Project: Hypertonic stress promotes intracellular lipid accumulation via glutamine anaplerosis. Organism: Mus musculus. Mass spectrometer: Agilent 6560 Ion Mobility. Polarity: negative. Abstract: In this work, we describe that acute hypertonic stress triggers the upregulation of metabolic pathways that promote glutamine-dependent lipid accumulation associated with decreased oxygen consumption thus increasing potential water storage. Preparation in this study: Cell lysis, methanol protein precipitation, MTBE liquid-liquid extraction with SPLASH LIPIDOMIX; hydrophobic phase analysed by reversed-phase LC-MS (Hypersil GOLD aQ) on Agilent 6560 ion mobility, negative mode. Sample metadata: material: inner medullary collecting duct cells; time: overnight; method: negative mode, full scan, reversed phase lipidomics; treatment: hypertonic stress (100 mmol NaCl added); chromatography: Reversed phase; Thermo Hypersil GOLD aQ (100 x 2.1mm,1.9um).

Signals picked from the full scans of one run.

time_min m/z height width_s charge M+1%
11.19 545.2950 1.4e4 9 - -
11.19 187.0608 1.4e4 9 - -
11.19 705.3449 1.4e4 6 - -
11.19 533.2942 1.4e4 7 - -
11.19 723.5726 1.3e4 8 - -
11.19 519.2760 1.3e4 8 - -
11.19 579.2936 1.3e4 6 - -
11.19 415.2324 1.3e4 12 - -
11.19 565.3064 1.3e4 6 - -
11.19 579.4982 1.3e4 8 - -
11.19 507.2774 1.3e4 6 - -
11.19 259.1182 1.3e4 59 - -
11.19 449.2389 1.3e4 7 - -
11.19 589.2994 1.2e4 7 - -
11.19 273.0980 1.2e4 9 - -
11.19 373.1857 1.2e4 11 - -
11.19 763.6287 1.2e4 7 - -
11.19 341.2325 1.2e4 9 - -
11.19 327.2168 1.2e4 7 - -
11.19 575.3463 1.2e4 6 - -
11.19 615.3146 1.2e4 6 - -
11.19 475.2544 1.2e4 10 - -
11.19 749.3895 1.2e4 5 - -
11.19 533.2560 1.2e4 6 - -
11.19 467.3728 1.2e4 8 - -
11.19 357.1901 1.2e4 9 - -
11.19 549.3549 1.1e4 7 - -
11.19 315.1442 1.1e4 7 - -
11.19 509.4189 1.1e4 9 - -
11.19 647.3343 1.1e4 7 - -
11.19 725.5884 1.1e4 7 - -
11.19 517.2993 1.1e4 8 - -
11.19 345.1555 1.1e4 10 - -
11.19 483.3671 1.1e4 9 - -
11.19 547.2647 1.1e4 8 - -
11.19 521.2571 1.1e4 4 - -
11.19 563.5037 1.1e4 7 - -
11.19 515.2450 1.1e4 6 - -
11.19 287.1160 1.1e4 12 - -
11.19 909.7168 1.1e4 5 - -
11.19 169.0864 1.0e4 5 - -
11.19 271.1907 1.0e4 60 - -
11.19 705.5983 1.0e4 7 - -
11.19 429.2470 1.0e4 7 - -
11.19 653.3285 1.0e4 6 - -
11.19 735.3794 1.0e4 4 - -
11.19 655.3450 1.0e4 6 - -
11.19 907.7183 9.9e3 6 - -
11.19 469.3518 9.7e3 9 - -
11.19 359.1701 9.6e3 8 - -
11.19 257.1027 9.3e3 9 - -
11.19 445.2063 9.2e3 7 - -
11.21 665.6032 1.7e4 9 - -
11.21 523.4720 1.6e4 11 - -
11.21 521.4926 1.5e4 11 - -
11.21 551.4663 1.4e4 10 - -
11.21 453.3938 1.3e4 10 - -
11.21 475.2879 1.3e4 11 - -
11.21 176.9979 1.3e4 377 - -
11.21 467.4087 1.2e4 7 - -
11.21 439.3776 1.2e4 9 - -
11.21 790.5351 1.2e4 6 - -
11.21 867.6898 1.2e4 6 - -
11.21 425.3259 1.1e4 11 - -
11.21 610.5477 1.1e4 9 - -
11.21 391.1965 1.1e4 6 - -
11.21 471.2934 1.0e4 6 - -
11.21 556.2697 9.9e3 6 - -
11.21 299.2218 9.8e3 7 - -
11.21 489.2305 9.8e3 7 - -
11.22 787.5206 1.2e4 14 - -
11.24 734.4778 1.6e4 8 - -
11.24 918.5466 1.3e4 7 - -
11.26 839.0503 8.5e3 70 - -
11.27 129.0188 8.7e3 4 - -
11.29 817.0493 9.1e3 70 - -
11.29 771.0452 8.8e3 20 - -
11.29 719.0437 8.2e3 10 - -
11.31 377.0108 9.2e3 11 - -
11.31 691.0411 8.9e3 8 - -
11.31 162.9826 8.4e3 25 - -
11.31 664.4184 8.1e3 5 - -
11.31 252.9908 8.1e3 43 - -
11.32 609.0309 1.0e4 68 - -
11.34 383.0108 1.3e4 66 - -
11.34 209.0029 1.1e4 41 - -
11.34 747.0430 1.1e4 26 - -
11.34 283.0170 7.5e3 7 - -
11.36 685.5284 1.5e4 10 - -
11.36 369.0077 1.2e4 7 - -
11.36 395.0086 1.1e4 7 - -
11.36 371.0100 1.0e4 13 - -
11.36 274.9988 1.0e4 60 - -
11.36 343.0054 1.0e4 29 - -
11.36 711.0393 9.3e3 68 - -
11.37 867.5384 2.0e4 11 1 53
11.37 813.5366 1.5e4 10 1 57
11.37 331.0013 1.2e4 29 - -
11.37 192.9906 1.1e4 63 - -
11.37 289.0070 1.1e4 61 - -
11.37 445.0151 1.1e4 67 - -
11.37 685.0383 9.7e3 67 - -
11.37 611.0341 9.4e3 9 - -
11.37 711.4795 8.8e3 6 - -
11.37 1475.0741 8.2e3 6 1 80
11.39 259.0010 1.5e4 52 - -
11.39 455.0153 1.4e4 67 - -
11.39 515.0213 1.2e4 67 - -
11.39 395.0131 1.1e4 20 - -
11.39 251.0022 8.3e3 15 - -
11.39 267.0056 7.8e3 7 - -
11.41 401.0099 1.3e4 67 - -
11.41 194.9894 1.3e4 51 - -
11.41 226.9965 1.3e4 66 - -
11.41 285.0010 1.2e4 28 - -
11.41 505.0187 1.2e4 65 - -
11.41 453.0148 1.1e4 68 - -
11.41 241.0070 1.1e4 17 - -
11.41 467.0159 1.1e4 18 - -
11.41 479.0186 9.5e3 12 - -
11.41 393.0099 9.5e3 64 - -
11.42 319.0022 1.4e4 66 - -
11.42 247.0001 1.2e4 63 - -
11.42 483.0176 1.2e4 68 - -
11.42 529.0244 1.1e4 68 - -
11.42 387.0131 1.1e4 64 - -
11.42 335.0037 1.1e4 57 - -
11.42 533.0240 1.1e4 67 - -
11.42 296.9995 1.1e4 11 - -
11.42 429.0168 1.0e4 30 - -
11.42 263.0037 9.8e3 25 - -
11.42 347.0074 9.8e3 15 - -
11.42 757.5026 9.0e3 7 - -
11.42 806.5049 9.0e3 13 - -
11.42 218.9990 8.7e3 26 - -
11.44 477.0194 1.2e4 67 - -
11.44 254.9871 1.0e4 28 - -
11.44 419.0136 1.0e4 67 - -
11.44 407.0102 9.9e3 64 - -
11.44 539.0247 9.7e3 68 - -
11.44 295.0031 9.6e3 44 - -
11.44 535.0221 9.5e3 68 - -
11.44 717.0415 9.2e3 68 - -
11.44 303.0025 9.2e3 60 - -
11.44 292.9954 8.7e3 9 - -
11.44 765.5094 8.5e3 15 - -
11.46 688.4873 1.9e4 19 1 37
11.46 816.5017 1.6e4 11 1 58
11.46 804.5200 1.4e4 11 1 64
11.46 547.0234 1.3e4 67 - -
11.46 595.0272 1.1e4 66 - -
11.46 665.0357 1.0e4 68 - -
11.46 769.0447 9.8e3 69 - -
11.46 807.0489 9.7e3 74 - -
11.46 667.0358 9.6e3 66 - -
11.46 272.9962 8.9e3 5 - -
11.46 315.0091 8.3e3 8 - -
11.47 540.4633 1.8e4 8 - -
11.47 469.0216 1.1e4 22 - -
11.47 925.5049 1.1e4 7 - -
11.47 397.0109 1.1e4 14 - -
11.47 443.0149 1.0e4 62 - -
11.47 627.0313 1.0e4 69 - -
11.47 441.0124 1.0e4 64 - -
11.47 571.0287 9.4e3 17 - -
11.47 279.0030 9.0e3 13 - -
11.47 244.9960 8.4e3 12 - -
11.49 427.0148 1.1e4 66 - -
11.49 481.0162 1.1e4 67 - -
11.49 597.0284 1.1e4 67 - -
11.49 675.0360 1.0e4 65 - -
11.49 1478.0456 9.8e3 10 1 112
11.49 655.0344 9.5e3 69 - -
11.49 857.0528 8.4e3 68 - -
11.49 885.0554 7.8e3 14 - -
11.51 269.0013 1.5e4 56 - -
11.51 433.0136 1.4e4 69 - -
11.51 236.9972 1.3e4 66 - -
11.51 385.0103 1.1e4 65 - -
11.51 1587.0499 1.1e4 8 1 91
11.51 621.0327 1.1e4 70 - -
11.51 229.1439 7.8e3 20 - -
11.51 679.5881 7.5e3 7 - -
11.52 629.0322 1.1e4 68 - -
11.52 297.0017 1.1e4 54 - -
11.52 409.0107 9.7e3 44 - -
11.52 713.0403 9.3e3 68 - -
11.52 255.0037 8.6e3 20 - -
11.52 271.0010 8.1e3 9 - -
11.52 218.9876 7.6e3 10 - -
11.54 623.5619 1.7e4 50 1 48
11.54 323.0086 1.4e4 66 - -
11.54 399.0115 1.2e4 68 - -
11.54 1504.0590 1.2e4 17 1 86
11.54 230.9873 1.1e4 58 - -
11.54 689.0380 1.1e4 68 - -
11.54 581.0252 1.0e4 68 - -
11.54 703.0403 1.0e4 70 - -
11.54 231.0035 1.0e4 41 - -
11.54 260.9986 8.2e3 15 - -
